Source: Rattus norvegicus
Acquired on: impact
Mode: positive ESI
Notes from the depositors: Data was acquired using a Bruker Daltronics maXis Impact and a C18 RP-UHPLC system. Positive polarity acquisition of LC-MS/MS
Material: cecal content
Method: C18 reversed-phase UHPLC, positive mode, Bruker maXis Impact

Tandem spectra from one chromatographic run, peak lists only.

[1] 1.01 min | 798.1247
1) 160.076 1000
2) 177.103 188
3) 161.079 119
4) 622.027 113
5) 178.106 31

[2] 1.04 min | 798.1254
1) 160.076 1000
2) 177.102 220
3) 622.029 123
4) 161.080 85

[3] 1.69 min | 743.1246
1) 622.028 1000
2) 122.097 260
3) 105.068 111
4) 623.035 101
5) 621.914 52
6) 540.003 36
7) 123.101 35

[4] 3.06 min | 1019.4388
1) 594.250 1000
2) 199.108 657
3) 434.178 604
4) 217.118 565
5) 612.258 482
6) 1019.442 476
7) 829.359 417
8) 811.350 350
9) 595.258 334
10) 532.214 277

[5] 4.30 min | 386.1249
1) 180.102 1000
2) 266.066 191
3) 120.083 121
4) 124.075 118
5) 220.062 108
6) 181.105 107
7) 386.127 103
8) 303.169 80
9) 165.021 72
10) 203.034 71

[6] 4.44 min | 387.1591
1) 180.103 1000
2) 181.105 137
3) 353.252 82
4) 138.095 53
5) 385.222 48
6) 371.258 45
7) 86.095 44
8) 245.069 43
9) 126.092 37
10) 124.077 37

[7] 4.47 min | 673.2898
1) 673.288 1000
2) 344.175 913
3) 343.166 307
4) 469.258 264
5) 345.179 235
6) 548.208 215
7) 129.102 133
8) 549.214 72
9) 387.078 62
10) 470.261 61

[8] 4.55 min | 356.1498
1) 147.044 1000
2) 219.066 465
3) 236.090 451
4) 165.018 291
5) 356.152 271
6) 237.076 154
7) 339.124 123
8) 119.048 116
9) 218.079 110
10) 321.109 94

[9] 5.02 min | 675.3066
1) 383.128 1000
2) 180.103 647
3) 327.168 248
4) 384.132 213
5) 470.268 196
6) 157.062 185
7) 447.271 132
8) 385.128 113
9) 129.104 98
10) 120.081 92

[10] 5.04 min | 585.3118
1) 157.061 1000
2) 457.163 341
3) 439.153 279
4) 527.241 252
5) 227.140 214
6) 319.119 175
7) 194.046 166
8) 509.231 146
9) 369.073 112
10) 528.244 105

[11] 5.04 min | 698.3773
1) 157.062 1000
2) 527.240 462
3) 227.140 389
4) 457.161 334
5) 439.151 330
6) 509.230 252
7) 377.191 209
8) 528.241 109
9) 369.073 103
10) 377.693 98

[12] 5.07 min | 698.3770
1) 157.062 1000
2) 527.240 411
3) 227.140 362
4) 457.161 346
5) 439.151 310
6) 509.229 217
7) 377.191 197
8) 194.046 105
9) 528.243 98
10) 369.072 87

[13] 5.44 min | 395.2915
1) 272.129 1000
2) 273.134 125
3) 330.242 44
4) 357.271 44
5) 161.133 39
6) 377.280 37
7) 147.115 36
8) 126.091 36
9) 254.119 30

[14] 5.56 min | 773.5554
1) 329.248 1000
2) 355.263 282
3) 330.252 241
4) 255.211 171
5) 373.274 164
6) 193.123 85
7) 347.256 85
8) 356.266 75
9) 311.236 73
10) 161.132 61

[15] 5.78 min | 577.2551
1) 285.077 1000
2) 165.019 750
3) 286.081 178
4) 168.101 116
5) 183.029 112
6) 293.187 104
7) 166.022 87
8) 450.158 82
9) 180.102 79
10) 451.158 42

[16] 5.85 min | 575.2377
1) 450.156 1000
2) 330.098 443
3) 451.159 221
4) 575.238 148
5) 285.077 114
6) 165.019 84
7) 331.099 73
8) 452.162 48

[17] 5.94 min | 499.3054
1) 499.303 1000
2) 481.293 228
3) 497.325 126
4) 497.283 104
5) 482.294 99
6) 275.198 47
7) 93.068 40
8) 293.220 40
9) 147.115 37
10) 95.085 36

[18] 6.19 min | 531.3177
1) 180.102 1000
2) 529.346 225
3) 404.218 129
4) 181.104 124
5) 513.356 90
6) 140.069 54
7) 429.209 52
8) 514.361 49
9) 511.342 45
10) 495.344 35

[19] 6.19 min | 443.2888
1) 443.288 1000
2) 147.118 105
3) 161.132 99
4) 157.101 94
5) 145.102 81
6) 175.148 81
7) 173.132 75
8) 133.102 67
9) 357.277 62
10) 109.099 60

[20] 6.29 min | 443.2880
1) 443.289 1000
2) 147.116 181
3) 119.083 108
4) 149.134 104
5) 187.148 97
6) 159.118 95
7) 107.085 93
8) 185.136 89
9) 133.101 86
10) 145.099 85

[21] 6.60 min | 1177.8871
1) 357.280 1000
2) 358.283 255
3) 375.290 192
4) 785.593 151
5) 786.597 81
6) 376.294 52
7) 339.269 48
8) 359.286 32

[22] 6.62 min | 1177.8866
1) 357.280 1000
2) 358.283 255
3) 375.290 188
4) 785.594 135
5) 786.597 72
6) 339.269 50
7) 376.294 49
8) 359.286 33

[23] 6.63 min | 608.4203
1) 357.280 1000
2) 449.257 417
3) 358.283 268
4) 467.268 235
5) 431.245 152
6) 450.262 96
7) 447.244 86
8) 468.272 49
9) 247.172 44
10) 339.267 42

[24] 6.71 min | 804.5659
1) 415.282 1000
2) 416.285 184
3) 357.278 178
4) 433.292 160
5) 413.267 99
6) 358.283 40
7) 608.420 34
8) 434.294 33

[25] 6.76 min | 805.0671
1) 415.282 1000
2) 416.285 189
3) 433.292 171
4) 357.280 158
5) 413.266 43
6) 434.297 37
7) 358.282 35
8) 608.421 31

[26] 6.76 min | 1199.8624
1) 415.282 1000
2) 416.286 255
3) 807.574 186
4) 433.292 174
5) 808.577 97
6) 417.289 42
7) 434.294 37

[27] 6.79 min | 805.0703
1) 415.282 1000
2) 416.285 189
3) 357.280 182
4) 433.292 161
5) 413.267 58
6) 608.423 52
7) 358.283 43
8) 608.922 38
9) 434.296 37

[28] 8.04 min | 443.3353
1) 443.334 1000
2) 107.085 106
3) 175.148 67
4) 147.115 66
5) 133.103 57
6) 177.162 56
7) 203.177 55

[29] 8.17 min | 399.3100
1) 399.310 1000
2) 175.017 112

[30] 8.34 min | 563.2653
1) 563.265 1000
2) 504.254 82

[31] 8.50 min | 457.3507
1) 457.351 1000
2) 165.091 106
3) 455.356 47
4) 162.020 37

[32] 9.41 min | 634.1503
1) 634.152 1000
2) 357.067 852
3) 358.069 702
4) 225.061 518
5) 356.073 422
6) 223.065 331
7) 301.060 309
8) 224.064 281
9) 300.063 270
10) 287.005 268

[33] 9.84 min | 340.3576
1) 340.357 1000
2) 88.076 134

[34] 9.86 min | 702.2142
1) 355.070 1000
2) 299.062 464
3) 223.064 412
4) 359.029 383
5) 356.071 286
6) 285.011 250
7) 429.091 246
8) 371.102 232
9) 225.046 154
10) 357.067 144

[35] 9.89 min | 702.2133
1) 355.071 1000
2) 299.062 686
3) 223.064 505
4) 359.029 461
5) 356.072 350
6) 285.010 309
7) 371.101 261
8) 429.089 182
9) 357.066 164
10) 225.044 159

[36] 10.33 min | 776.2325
1) 355.070 1000
2) 299.063 507
3) 359.030 491
4) 371.101 418
5) 356.072 401
6) 223.065 340
7) 357.069 242
8) 429.089 237
9) 285.011 186
10) 445.122 155

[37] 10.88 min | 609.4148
1) 609.415 1000
2) 107.966 156
3) 282.280 93
4) 505.327 87
5) 563.369 66
6) 117.094 64
7) 389.254 64
8) 158.969 58
9) 190.901 57

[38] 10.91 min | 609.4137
1) 609.413 1000
2) 107.966 110
3) 282.282 109
4) 563.371 75
5) 447.289 74
6) 233.174 65
7) 409.767 65
8) 310.308 48
9) 351.240 47
10) 438.281 47

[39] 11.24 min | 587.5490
1) 587.548 1000
2) 107.968 72
3) 158.967 35
4) 190.900 29
5) 216.925 29
6) 284.816 29

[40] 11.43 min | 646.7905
1) 438.289 1000
2) 107.967 885
3) 505.334 850
4) 175.133 752
5) 233.178 628
6) 447.294 615
7) 621.425 611
8) 563.386 584
9) 409.779 504
10) 564.381 482

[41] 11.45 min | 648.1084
1) 648.109 1000
2) 621.420 110
3) 447.289 88
4) 438.791 58
5) 175.132 55
6) 496.327 55
7) 117.093 52
8) 389.251 49
9) 380.245 48
10) 90.976 44

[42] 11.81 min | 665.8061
1) 226.952 1000
2) 158.963 508
3) 90.976 290
4) 663.434 280
5) 438.283 190
6) 117.092 165
7) 621.426 160
8) 554.381 150
9) 447.286 149
10) 563.372 146

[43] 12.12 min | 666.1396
1) 226.953 1000
2) 447.296 766
3) 563.377 678
4) 117.090 538
5) 158.964 523
6) 438.291 510
7) 505.338 494
8) 621.417 435
9) 525.349 420
10) 496.332 389

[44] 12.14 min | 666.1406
1) 226.953 1000
2) 447.290 728
3) 621.418 700
4) 563.383 552
5) 158.965 528
6) 467.310 524
7) 409.272 505
8) 117.091 483
9) 186.124 425
10) 505.335 417

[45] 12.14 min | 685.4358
1) 685.436 1000
2) 682.463 147
3) 226.951 89
4) 682.145 74
5) 682.806 38

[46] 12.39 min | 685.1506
1) 226.952 1000
2) 87.043 414
3) 447.293 382
4) 389.249 368
5) 438.296 291
6) 621.415 291
7) 409.273 286
8) 496.336 281
9) 158.965 276
10) 243.942 252

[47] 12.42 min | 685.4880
1) 158.965 1000
2) 226.951 833
3) 621.419 807
4) 505.338 588
5) 351.227 548
6) 438.281 526
7) 447.287 513
8) 679.456 500
9) 371.238 487
10) 87.041 478
